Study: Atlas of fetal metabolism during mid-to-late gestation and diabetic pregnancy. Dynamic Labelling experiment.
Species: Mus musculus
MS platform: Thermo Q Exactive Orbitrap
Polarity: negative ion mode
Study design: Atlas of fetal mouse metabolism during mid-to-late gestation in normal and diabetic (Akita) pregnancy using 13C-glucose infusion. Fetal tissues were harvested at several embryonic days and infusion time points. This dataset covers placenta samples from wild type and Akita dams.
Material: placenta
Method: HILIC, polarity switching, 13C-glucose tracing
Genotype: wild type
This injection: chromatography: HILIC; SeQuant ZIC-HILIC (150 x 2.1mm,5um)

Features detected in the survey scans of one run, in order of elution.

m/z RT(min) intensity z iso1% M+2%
174.087 7.77 4.3e5 - - -
211.000 7.77 3.0e5 1 5 -
166.028 7.82 3.0e6 1 3 3
487.098 7.82 1.3e6 1 15 3
428.025 7.82 1.1e6 1 12 3
558.062 7.82 5.2e5 1 18 -
429.057 7.82 3.4e5 1 13 -
150.033 7.82 2.0e5 - - -
228.931 7.82 1.9e5 - - -
147.028 7.88 4.7e6 1 5 1
129.018 7.88 2.2e6 1 5 -
280.103 7.88 3.0e5 1 9 -
117.018 7.93 3.5e6 1 4 -
323.028 7.93 2.6e6 1 10 2
73.028 7.93 3.0e5 - - -
116.045 7.93 2.4e5 - - -
99.007 7.93 2.0e5 - - -
210.027 8.00 1.8e6 1 4 -
232.009 8.00 6.0e5 1 5 -
192.017 8.00 2.4e5 - - -
278.033 8.00 2.4e5 - - -
120.979 8.00 2.2e5 - - -
168.989 8.00 2.2e5 - - -
258.038 8.00 2.1e5 - - -
253.049 8.00 2.0e5 - - -
606.072 8.05 1.2e7 1 20 5
302.533 8.05 3.3e6 2 19 -
101.023 8.05 1.0e6 1 4 -
628.054 8.05 9.3e5 1 19 4
145.013 8.05 9.3e5 1 5 -
111.019 8.05 3.6e5 - - -
494.045 8.05 3.6e5 1 17 -
563.067 8.05 3.5e5 1 21 -
112.050 8.05 3.3e5 - - -
650.036 8.05 2.3e5 - - -
613.138 8.11 2.2e6 1 23 6
193.034 8.11 2.8e5 1 7 -
290.087 8.11 2.5e5 - - -
243.027 8.16 3.4e5 - - -
482.126 8.22 2.4e5 1 19 -
219.061 8.22 1.8e5 - - -
140.010 8.27 2.1e7 1 2 1
426.021 8.27 1.1e7 1 11 -
78.958 8.27 5.1e6 - - -
303.012 8.27 1.2e6 1 5 -
281.030 8.27 1.1e6 - - -
346.055 8.27 8.2e5 1 11 -
161.992 8.27 5.7e5 - - -
134.046 8.27 5.4e5 1 5 -
448.003 8.27 4.5e5 1 10 -
466.012 8.27 2.7e5 - - -
444.030 8.27 2.2e5 - - -
589.021 8.27 2.1e5 - - -
170.996 8.27 1.9e5 - - -
351.098 8.27 1.9e5 1 12 -
180.003 8.27 1.9e5 - - -
333.058 8.32 2.7e6 1 10 3
219.977 8.32 1.8e5 - - -
229.011 8.37 1.5e6 1 5 2
237.988 8.37 5.4e5 - - -
259.970 8.37 5.0e5 - - -
347.039 8.43 1.0e6 1 11 -
322.043 8.43 4.7e5 - - -
133.013 8.48 3.6e7 1 5 1
115.002 8.48 8.0e6 1 4 1
274.140 8.48 8.4e5 1 12 -
275.021 8.48 3.6e5 1 8 -
71.012 8.48 2.6e5 - - -
189.050 8.48 2.0e5 - - -
96.968 8.54 8.6e6 - - -
259.022 8.54 2.2e6 1 7 2
560.138 8.54 5.3e5 1 21 -
194.945 8.54 5.2e5 - - -
176.935 8.54 4.9e5 - - -
216.927 8.54 4.6e5 - - -
122.905 8.54 3.8e5 - - -
118.950 8.54 2.6e5 - - -
198.917 8.54 2.2e5 - - -
279.566 8.54 2.2e5 2 19 -
314.905 8.54 2.2e5 - - -
336.886 8.54 2.0e5 - - -
349.021 8.60 2.2e5 1 14 -
445.052 8.65 1.3e6 1 13 -
133.007 8.65 2.2e5 - - -
629.133 8.70 8.6e5 1 24 7
482.100 8.76 1.8e6 1 18 7
321.062 8.76 4.5e5 - - -
277.032 8.76 2.7e5 - - -
240.546 8.76 2.5e5 2 17 -
179.055 8.81 1.4e7 1 7 1
135.028 8.81 7.7e6 1 4 1
161.044 8.81 1.8e6 1 5 -
359.118 8.81 9.1e5 1 14 -
289.032 8.81 8.8e5 1 8 2
215.032 8.81 7.9e5 - - -
207.013 8.81 7.3e5 1 7 -
367.104 8.81 5.1e5 - - -
201.037 8.81 4.9e5 - - -
299.014 8.81 2.9e5 - - -
217.029 8.81 2.6e5 - - -
283.029 8.81 2.4e5 - - -
241.011 8.87 2.0e6 1 6 1
341.108 8.87 3.0e5 1 14 -
503.160 8.87 2.8e5 1 23 6
296.007 8.87 2.0e5 1 7 -
535.035 8.87 1.9e5 1 18 -
289.115 8.93 2.0e5 - - -
565.046 8.98 1.2e7 1 17 5
282.020 8.98 1.7e6 1 4 -
94.979 8.98 1.7e6 - - -
587.028 8.98 9.8e5 1 17 4
522.040 8.98 3.6e5 1 14 -
111.019 8.98 3.1e5 - - -
453.019 8.98 2.9e5 1 14 -
282.521 8.98 2.7e5 2 25 -
706.986 8.98 1.8e5 1 18 -
425.079 9.04 2.5e6 1 15 8
132.029 9.04 8.2e5 - - -
175.035 9.04 4.0e5 1 6 -
609.009 9.04 2.9e5 1 20 -
447.061 9.04 2.2e5 - - -
362.050 9.15 1.5e6 1 10 2
172.957 9.21 2.3e5 - - -
259.022 9.27 3.5e6 1 7 2
241.059 9.27 2.9e5 1 6 -
505.987 9.38 1.7e7 1 12 3
426.021 9.38 4.1e6 1 10 2
402.994 9.38 3.7e6 1 9 3
94.979 9.38 1.6e6 - - -
527.969 9.38 1.6e6 1 11 3
78.958 9.38 1.2e6 - - -
275.088 9.38 8.5e5 1 12 -
549.951 9.38 6.2e5 1 11 -
571.933 9.38 2.2e5 1 15 -
323.028 9.38 2.1e5 - - -
625.946 9.38 1.8e5 - - -
146.045 9.44 1.5e6 1 5 -
128.034 9.44 3.7e5 - - -
102.055 9.44 2.3e5 - - -
190.035 9.44 2.2e5 - - -
665.213 9.50 8.1e5 1 27 8
228.931 9.60 2.6e5 - - -
742.066 9.60 2.6e5 1 25 -
154.946 9.60 2.2e5 - - -
162.959 9.60 2.0e5 - - -
172.957 9.66 3.1e5 - - -
96.959 9.72 1.0e6 - - -
402.010 9.72 3.8e5 1 10 -
184.984 9.77 1.9e6 1 3 2
303.083 9.77 3.7e5 - - -
88.987 9.77 2.6e5 - - -
285.072 9.77 2.5e5 - - -
94.979 9.83 1.7e6 - - -
588.073 9.83 6.1e5 1 21 5
293.533 9.83 2.6e5 2 20 -
226.941 9.83 2.4e5 - - -
611.143 9.88 2.2e7 1 26 10
305.068 9.88 8.3e6 2 24 -
633.125 9.88 1.8e6 1 24 10
709.110 9.88 6.0e5 1 25 16
306.066 9.88 5.7e5 2 24 -
655.107 9.88 5.1e5 1 27 10
272.088 9.88 4.8e5 - - -
731.093 9.88 3.2e5 1 28 15
304.060 9.88 3.0e5 - - -
667.063 9.88 2.6e5 1 42 49
677.089 9.88 2.3e5 1 24 8
338.048 9.88 2.2e5 - - -
753.075 9.88 2.2e5 1 26 12
96.959 9.94 6.7e6 - - -
640.138 9.94 9.7e5 1 21 -
118.941 9.94 6.4e5 - - -
289.067 9.94 5.9e5 - - -
271.057 9.94 5.5e5 - - -
216.908 9.94 3.9e5 - - -
554.122 9.94 3.6e5 1 25 -
98.954 9.94 3.3e5 - - -
170.996 9.94 2.3e5 - - -
827.266 9.94 2.1e5 1 34 10
261.072 9.99 3.0e5 - - -
158.933 9.99 2.2e5 - - -
224.905 9.99 1.8e5 - - -
172.957 10.27 4.6e5 - - -
154.946 10.27 3.3e5 - - -
336.015 10.27 2.0e5 - - -
626.050 10.33 2.0e5 1 18 -
604.068 10.39 1.6e6 1 19 5
301.531 10.39 4.9e5 2 19 -
94.979 10.45 1.7e6 - - -
442.016 10.45 9.9e5 1 11 3
78.958 10.45 3.1e5 - - -
482.960 10.50 3.0e6 1 10 3
402.994 10.50 6.5e5 1 10 -
504.942 10.50 4.2e5 1 10 -
526.923 10.50 2.7e5 - - -
111.007 10.61 1.7e6 1 14 -
535.082 10.67 5.6e5 2 37 -
356.386 10.67 2.2e5 3 38 -
191.018 10.72 2.2e7 1 7 1
481.976 10.72 7.1e5 1 10 3
173.008 10.72 5.8e5 1 6 -
129.018 10.72 4.5e5 1 5 -
87.007 10.72 4.3e5 - - -
234.983 10.72 3.5e5 - - -
294.992 10.72 3.1e5 - - -
213.001 10.72 2.6e5 - - -
304.078 10.84 2.6e5 - - -
338.988 10.89 1.2e6 1 7 2
264.951 10.95 3.4e5 1 4 -
579.025 11.41 5.9e5 1 18 -
116.927 11.47 3.1e6 - - -
194.905 11.47 2.5e6 - - -
521.982 11.47 1.0e6 1 12 4
195.905 11.47 4.0e5 1 7 -
117.927 11.47 3.2e5 - - -
272.883 11.47 3.1e5 - - -
134.893 11.47 1.7e5 - - -
334.895 11.82 2.0e5 1 5 -
228.931 11.93 5.0e5 - - -
162.959 11.98 3.9e5 - - -
188.938 11.98 2.5e5 - - -
294.903 12.04 1.8e5 - - -
323.145 12.21 2.7e5 1 13 -
159.113 12.31 2.1e5 1 8 -
320.061 12.77 2.9e6 1 12 2
302.051 12.77 2.6e6 1 12 -
240.050 12.77 8.6e5 1 10 -
342.043 12.77 8.1e5 1 12 -
216.050 12.77 4.5e5 - - -
364.025 12.77 4.1e5 1 11 -
386.007 12.77 2.8e5 - - -
172.060 12.77 2.0e5 - - -
145.097 12.98 5.2e6 1 6 -
313.185 12.98 1.0e6 1 13 1
185.089 12.98 2.6e5 1 6 -
357.026 12.98 1.8e5 1 10 -
154.946 13.48 3.4e5 - - -
172.957 13.53 4.8e5 - - -
173.103 13.59 3.0e6 1 6 -
131.081 13.59 1.1e6 1 5 -
195.085 13.59 4.1e5 1 7 -
178.058 13.59 2.7e5 1 6 -
235.078 13.59 1.8e5 1 7 -
94.979 13.91 2.0e6 - - -
94.992 13.96 5.3e5 - - -
187.119 14.52 8.4e5 1 7 -
94.992 14.52 6.4e5 - - -
94.992 15.52 8.5e5 - - -
94.992 15.74 9.0e5 - - -
94.979 15.91 1.8e6 - - -
94.979 16.14 1.9e6 - - -
94.992 16.14 1.0e6 - - -
94.979 16.35 1.8e6 - - -
94.992 16.35 1.1e6 - - -
94.992 18.83 1.6e6 - - -
94.979 18.94 1.8e6 - - -
94.992 19.26 1.6e6 - - -
254.918 19.86 2.5e5 - - -
314.885 19.92 1.8e5 - - -
94.992 20.08 1.7e6 - - -
172.969 20.19 3.0e5 - - -
328.924 20.41 3.2e5 - - -
250.947 20.51 3.5e5 - - -
94.979 20.62 1.8e6 - - -
94.992 20.84 1.8e6 - - -
154.958 20.90 5.2e5 - - -
94.979 21.39 1.8e6 - - -
94.992 21.55 1.7e6 - - -
120.971 21.61 3.8e5 - - -
94.992 21.82 1.7e6 - - -
94.979 22.09 1.8e6 - - -
94.992 22.09 1.8e6 - - -
122.966 22.85 8.9e5 - - -
106.040 22.91 1.5e6 1 5 2
400.866 22.91 1.0e6 - - -
109.039 22.91 9.8e5 1 5 -
83.024 22.91 7.3e5 1 3 -
440.859 22.91 3.8e5 - - -
98.023 22.91 3.5e5 1 5 -
132.055 22.91 3.2e5 - - -
122.035 22.91 3.2e5 1 5 10
148.050 22.91 3.0e5 - - -
612.794 22.91 2.9e5 - - -
367.881 22.91 2.8e5 - - -
134.035 22.91 2.7e5 - - -
347.885 22.91 2.6e5 - - -
91.029 22.91 2.5e5 - - -
136.050 22.91 2.5e5 - - -
506.830 22.91 2.3e5 - - -
107.024 22.91 2.2e5 - - -
125.034 22.91 2.2e5 - - -
105.044 22.91 2.1e5 - - -
107.035 22.91 2.0e5 - - -
86.023 22.91 1.9e5 - - -
111.019 22.91 1.8e5 - - -
76.969 22.96 9.6e5 - - -
194.905 22.96 9.1e5 - - -
170.995 22.96 4.8e5 - - -
297.152 22.96 3.4e5 - - -
94.979 23.01 1.4e7 - - -
283.263 23.01 1.0e7 1 20 2
255.232 23.01 4.4e6 1 17 -
325.183 23.01 2.2e6 1 19 4
235.120 23.01 1.6e6 1 11 -
311.168 23.01 1.6e6 1 16 -
172.957 23.01 8.0e5 - - -
95.979 23.01 6.3e5 - - -
154.958 23.01 6.1e5 - - -
154.946 23.01 5.6e5 - - -
96.976 23.01 5.1e5 - - -
339.199 23.01 4.3e5 1 21 -
250.947 23.01 4.3e5 - - -
172.969 23.01 3.5e5 - - -
281.248 23.01 3.1e5 1 20 -
136.941 23.01 2.5e5 - - -
292.191 23.01 2.3e5 - - -
221.154 23.01 2.3e5 - - -
254.918 23.01 2.3e5 - - -
134.972 23.01 2.1e5 - - -
135.944 23.07 2.0e6 1 3 38
170.117 23.07 1.8e5 - - -
226.180 23.07 1.8e5 - - -
94.979 23.12 4.2e6 - - -
205.159 23.12 5.1e5 - - -
336.326 23.12 4.1e5 1 21 -
235.180 23.12 1.8e5 1 15 -
163.111 23.23 1.9e5 - - -
106.040 24.15 5.7e5 - - -
122.966 24.95 1.3e6 - - -
